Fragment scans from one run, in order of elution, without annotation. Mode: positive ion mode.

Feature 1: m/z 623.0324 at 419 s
623.032=100
540.005=95
477.990=34
558.017=28
475.992=20
393.970=20
455.987=15
415.973=14
413.977=13
541.009=11

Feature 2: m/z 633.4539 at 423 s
633.454=100
184.073=12
185.075=1
133.086=1
365.268=1
199.021=1
455.357=1
253.156=1
205.097=1
261.169=1

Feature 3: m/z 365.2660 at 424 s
365.265=100
363.252=32
184.077=16
149.108=6
261.100=4
133.103=3
147.118=3
179.063=3
264.266=3
205.176=3

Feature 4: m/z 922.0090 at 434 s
922.009=100
184.073=48
185.076=4
789.992=3
98.988=2

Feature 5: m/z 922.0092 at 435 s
922.008=100
184.073=27
789.986=2
186.068=2
142.118=1
320.191=1
377.117=1
675.516=1
185.075=1
492.329=1

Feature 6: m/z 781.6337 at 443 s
373.310=100
184.073=79
374.312=25
323.273=16
341.285=14
149.134=13
209.155=9
163.151=8
135.116=8
177.163=8

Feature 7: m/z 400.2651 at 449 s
184.074=100
304.189=33
305.191=13
276.195=8
286.176=7
124.999=7
378.227=5
383.331=4
258.179=4

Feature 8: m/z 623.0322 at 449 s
184.073=100
540.006=59
623.032=55
477.989=22
558.016=19
393.970=13
455.988=13
475.993=12
415.972=9
413.976=8

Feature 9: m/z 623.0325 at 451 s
184.073=100
623.032=78
540.006=76
477.988=33
558.017=26
393.971=19
475.993=17
455.987=15
413.978=11
541.011=11

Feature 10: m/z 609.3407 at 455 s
609.339=100
184.074=95
431.360=7
339.269=6
416.322=6
215.174=5
295.147=5
210.117=5
241.193=5
207.208=5

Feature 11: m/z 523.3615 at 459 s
184.073=100
523.360=54
124.997=8
98.986=5
104.103=5
145.106=5
197.113=5
504.398=5
521.340=5
316.082=5

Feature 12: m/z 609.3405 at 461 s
609.341=100
184.072=37
576.415=4
607.395=4
104.110=3
185.079=3
565.376=3
263.189=3
124.080=3
533.302=3

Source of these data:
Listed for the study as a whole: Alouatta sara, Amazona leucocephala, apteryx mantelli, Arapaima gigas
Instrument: maXis
Run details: material: gall bladder; order: primates; method: positive ESI, C18, maXis qTOF; extract: methanol (100%)
Dataset: BileAcid - AnimalExtracts 88 positive
